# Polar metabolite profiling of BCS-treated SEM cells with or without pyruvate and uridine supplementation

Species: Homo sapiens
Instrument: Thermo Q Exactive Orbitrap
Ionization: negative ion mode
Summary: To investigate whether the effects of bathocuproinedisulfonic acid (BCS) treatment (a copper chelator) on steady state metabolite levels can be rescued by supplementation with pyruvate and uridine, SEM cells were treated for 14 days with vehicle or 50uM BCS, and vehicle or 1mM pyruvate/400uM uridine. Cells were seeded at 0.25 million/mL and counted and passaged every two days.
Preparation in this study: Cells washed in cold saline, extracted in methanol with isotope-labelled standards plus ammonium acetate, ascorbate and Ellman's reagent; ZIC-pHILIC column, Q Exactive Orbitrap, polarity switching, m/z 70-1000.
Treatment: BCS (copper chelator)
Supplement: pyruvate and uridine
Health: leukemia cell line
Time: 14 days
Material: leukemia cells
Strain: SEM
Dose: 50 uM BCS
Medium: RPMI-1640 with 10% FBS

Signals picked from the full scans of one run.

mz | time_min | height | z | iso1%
103.004 | 10.51 | 2.5e5 | - | -
140.012 | 10.51 | 2.5e5 | - | -
197.977 | 10.51 | 2.2e5 | - | -
172.958 | 10.51 | 1.4e5 | - | -
366.068 | 10.51 | 1.3e5 | - | -
294.083 | 10.51 | 1.3e5 | 1 | 6
175.017 | 10.51 | 1.2e5 | - | -
125.002 | 10.51 | 5.4e4 | - | -
198.986 | 10.53 | 1.8e5 | - | -
351.057 | 10.53 | 9.3e4 | - | -
198.062 | 10.53 | 8.5e4 | - | -
197.999 | 10.53 | 8.2e4 | - | -
197.007 | 10.53 | 5.4e4 | - | -
115.004 | 10.56 | 1.3e6 | - | -
365.036 | 10.56 | 5.3e5 | 1 | 13
197.913 | 10.56 | 8.1e4 | - | -
174.963 | 10.56 | 5.5e4 | - | -
127.004 | 10.58 | 5.5e5 | - | -
201.004 | 10.58 | 3.4e5 | - | -
172.025 | 10.58 | 1.8e5 | - | -
323.062 | 10.58 | 1.6e5 | - | -
86.025 | 10.58 | 1.4e5 | - | -
381.981 | 10.58 | 1.2e5 | - | -
175.018 | 10.58 | 1.1e5 | - | -
261.109 | 10.58 | 1.1e5 | - | -
117.056 | 10.58 | 6.2e4 | - | -
142.051 | 10.58 | 6.2e4 | - | -
337.041 | 10.58 | 5.8e4 | - | -
299.044 | 10.60 | 8.4e4 | - | -
158.127 | 10.61 | 1.4e5 | - | -
349.041 | 10.61 | 1.3e5 | - | -
322.045 | 10.61 | 1.1e5 | - | -
235.014 | 10.61 | 8.5e4 | - | -
219.968 | 10.61 | 8.1e4 | - | -
187.061 | 10.61 | 7.8e4 | - | -
219.036 | 10.61 | 6.7e4 | - | -
361.007 | 10.61 | 6.5e4 | - | -
112.988 | 10.64 | 3.8e5 | - | -
333.059 | 10.64 | 3.2e5 | 1 | 16
259.022 | 10.64 | 1.7e5 | - | -
379.068 | 10.64 | 1.6e5 | - | -
283.030 | 10.64 | 1.5e5 | - | -
365.054 | 10.64 | 1.3e5 | - | -
116.983 | 10.64 | 9.8e4 | - | -
229.035 | 10.64 | 7.7e4 | - | -
177.040 | 10.64 | 7.3e4 | - | -
225.062 | 10.64 | 7.0e4 | - | -
174.017 | 10.64 | 6.6e4 | - | -
113.036 | 10.64 | 5.8e4 | - | -
381.068 | 10.64 | 5.8e4 | - | -
393.013 | 10.64 | 5.7e4 | - | -
395.064 | 10.66 | 1.9e5 | - | -
319.012 | 10.66 | 1.3e5 | - | -
316.036 | 10.66 | 4.2e5 | - | -
309.046 | 10.66 | 3.9e5 | 1 | 10
359.120 | 10.66 | 2.3e5 | 1 | 11
361.023 | 10.66 | 1.9e5 | - | -
239.077 | 10.66 | 1.9e5 | - | -
125.024 | 10.66 | 1.8e5 | - | -
359.043 | 10.66 | 1.7e5 | - | -
257.981 | 10.66 | 1.6e5 | - | -
175.033 | 10.66 | 1.5e5 | - | -
78.959 | 10.66 | 1.4e5 | - | -
308.992 | 10.66 | 1.3e5 | 1 | 13
367.105 | 10.66 | 1.2e5 | 1 | 10
363.074 | 10.66 | 1.2e5 | - | -
314.965 | 10.66 | 1.1e5 | 1 | 12
179.064 | 10.66 | 1.1e5 | - | -
141.019 | 10.66 | 1.0e5 | - | -
177.004 | 10.66 | 1.0e5 | - | -
215.033 | 10.66 | 9.3e4 | - | -
397.080 | 10.66 | 8.9e4 | - | -
350.041 | 10.66 | 8.9e4 | - | -
198.060 | 10.66 | 8.3e4 | - | -
111.045 | 10.66 | 6.4e4 | - | -
175.086 | 10.66 | 6.0e4 | - | -
321.064 | 10.68 | 1.2e6 | 1 | 12
96.970 | 10.69 | 1.2e6 | - | -
161.046 | 10.69 | 9.3e5 | 1 | 9
201.038 | 10.69 | 3.3e5 | - | -
133.020 | 10.69 | 2.5e5 | - | -
299.015 | 10.69 | 1.9e5 | - | -
133.055 | 10.69 | 1.3e5 | - | -
174.013 | 10.69 | 1.2e5 | - | -
170.994 | 10.69 | 1.1e5 | - | -
72.993 | 10.69 | 9.9e4 | - | -
216.928 | 10.69 | 9.1e4 | - | -
159.030 | 10.69 | 8.0e4 | - | -
132.972 | 10.69 | 7.7e4 | - | -
221.060 | 10.69 | 6.9e4 | - | -
176.936 | 10.69 | 6.6e4 | - | -
155.108 | 10.69 | 6.5e4 | - | -
366.971 | 10.69 | 5.7e4 | - | -
320.067 | 10.71 | 3.5e5 | - | -
386.970 | 10.71 | 7.9e4 | - | -
275.021 | 10.71 | 1.2e6 | 1 | 6
333.027 | 10.71 | 5.2e5 | 1 | 14
351.038 | 10.71 | 3.7e5 | 1 | 12
71.014 | 10.71 | 3.7e5 | - | -
274.025 | 10.71 | 3.2e5 | - | -
307.031 | 10.71 | 2.7e5 | 1 | 19
277.033 | 10.71 | 1.7e5 | - | -
332.031 | 10.71 | 1.7e5 | - | -
315.017 | 10.71 | 1.5e5 | 1 | 17
174.947 | 10.71 | 9.8e4 | - | -
303.036 | 10.71 | 9.5e4 | - | -
175.017 | 10.71 | 9.3e4 | - | -
159.010 | 10.71 | 9.2e4 | - | -
175.019 | 10.71 | 8.7e4 | - | -
350.025 | 10.71 | 8.6e4 | - | -
213.113 | 10.71 | 5.6e4 | - | -
345.058 | 10.71 | 5.5e4 | - | -
236.988 | 10.73 | 3.0e5 | - | -
235.991 | 10.73 | 8.2e4 | - | -
159.066 | 10.74 | 1.2e5 | - | -
201.077 | 10.74 | 6.6e4 | - | -
193.008 | 10.74 | 6.3e4 | - | -
166.054 | 10.76 | 2.0e5 | - | -
273.073 | 10.76 | 9.9e4 | - | -
194.947 | 10.76 | 6.5e4 | - | -
97.029 | 10.76 | 5.7e4 | - | -
88.988 | 10.79 | 1.9e5 | - | -
150.002 | 10.79 | 1.0e5 | - | -
143.035 | 10.79 | 8.3e4 | - | -
168.991 | 10.81 | 8.1e5 | - | -
78.959 | 10.81 | 1.8e5 | - | -
197.913 | 10.81 | 8.5e4 | - | -
122.033 | 10.81 | 7.0e4 | - | -
200.174 | 10.81 | 7.0e4 | - | -
380.064 | 10.83 | 3.3e5 | - | -
348.025 | 10.83 | 1.2e5 | - | -
445.053 | 10.84 | 7.2e5 | 1 | 11
391.033 | 10.84 | 5.6e5 | - | -
112.988 | 10.84 | 5.2e5 | - | -
349.022 | 10.84 | 5.1e5 | - | -
197.977 | 10.84 | 2.2e5 | - | -
393.012 | 10.84 | 1.4e5 | - | -
406.031 | 10.84 | 1.2e5 | - | -
389.017 | 10.84 | 1.0e5 | - | -
146.025 | 10.84 | 1.0e5 | - | -
197.999 | 10.84 | 9.0e4 | - | -
178.992 | 10.84 | 8.4e4 | - | -
326.974 | 10.86 | 1.7e5 | - | -
377.013 | 10.87 | 3.8e5 | 1 | 11
425.038 | 10.87 | 3.4e5 | 1 | 18
108.004 | 10.87 | 1.8e5 | - | -
134.987 | 10.87 | 7.8e4 | - | -
249.061 | 10.87 | 7.5e4 | - | -
390.954 | 10.87 | 6.3e4 | - | -
109.041 | 10.87 | 5.6e4 | - | -
123.999 | 10.89 | 8.4e5 | - | -
480.982 | 10.89 | 9.8e4 | 1 | 22
197.974 | 10.89 | 8.4e4 | - | -
220.147 | 10.89 | 6.2e4 | - | -
459.001 | 10.91 | 4.7e5 | 1 | 15
422.976 | 10.91 | 1.6e5 | - | -
422.946 | 10.91 | 6.4e4 | - | -
152.989 | 10.92 | 6.3e5 | - | -
228.996 | 10.92 | 5.2e5 | - | -
135.024 | 10.92 | 3.6e5 | - | -
365.084 | 10.92 | 3.4e5 | 1 | 13
157.012 | 10.92 | 3.3e5 | - | -
209.019 | 10.92 | 2.6e5 | - | -
135.023 | 10.92 | 2.0e5 | - | -
452.985 | 10.92 | 2.0e5 | 1 | 15
135.071 | 10.92 | 1.5e5 | - | -
437.006 | 10.92 | 1.2e5 | - | -
289.033 | 10.92 | 1.1e5 | - | -
445.005 | 10.92 | 9.8e4 | - | -
217.035 | 10.92 | 9.2e4 | - | -
262.952 | 10.92 | 8.5e4 | - | -
328.937 | 10.92 | 7.9e4 | - | -
154.996 | 10.92 | 6.5e4 | - | -
145.087 | 10.92 | 6.4e4 | - | -
145.123 | 10.92 | 6.4e4 | - | -
125.061 | 10.92 | 6.2e4 | - | -
227.129 | 10.92 | 5.9e4 | - | -
225.150 | 10.92 | 5.5e4 | - | -
689.007 | 10.94 | 6.6e4 | 1 | 14
88.988 | 10.94 | 4.0e5 | - | -
134.988 | 10.94 | 2.3e5 | - | -
310.988 | 10.94 | 1.9e5 | - | -
263.944 | 10.94 | 1.1e5 | - | -
207.006 | 10.94 | 9.1e4 | - | -
92.025 | 10.94 | 8.6e4 | - | -
474.973 | 10.94 | 8.0e4 | - | -
213.150 | 10.94 | 7.2e4 | - | -
130.051 | 10.94 | 6.2e4 | - | -
118.030 | 10.94 | 6.2e4 | - | -
573.107 | 10.94 | 5.9e4 | - | -
452.991 | 10.96 | 1.9e5 | 1 | 16
261.948 | 10.97 | 1.1e6 | - | -
279.052 | 10.97 | 2.0e5 | - | -
307.047 | 10.97 | 1.5e5 | - | -
72.993 | 10.97 | 1.2e5 | - | -
534.968 | 10.97 | 1.0e5 | 1 | 46
269.248 | 10.97 | 8.7e4 | - | -
105.757 | 10.97 | 8.1e4 | - | -
535.035 | 10.97 | 6.9e4 | - | -
197.914 | 10.97 | 6.5e4 | - | -
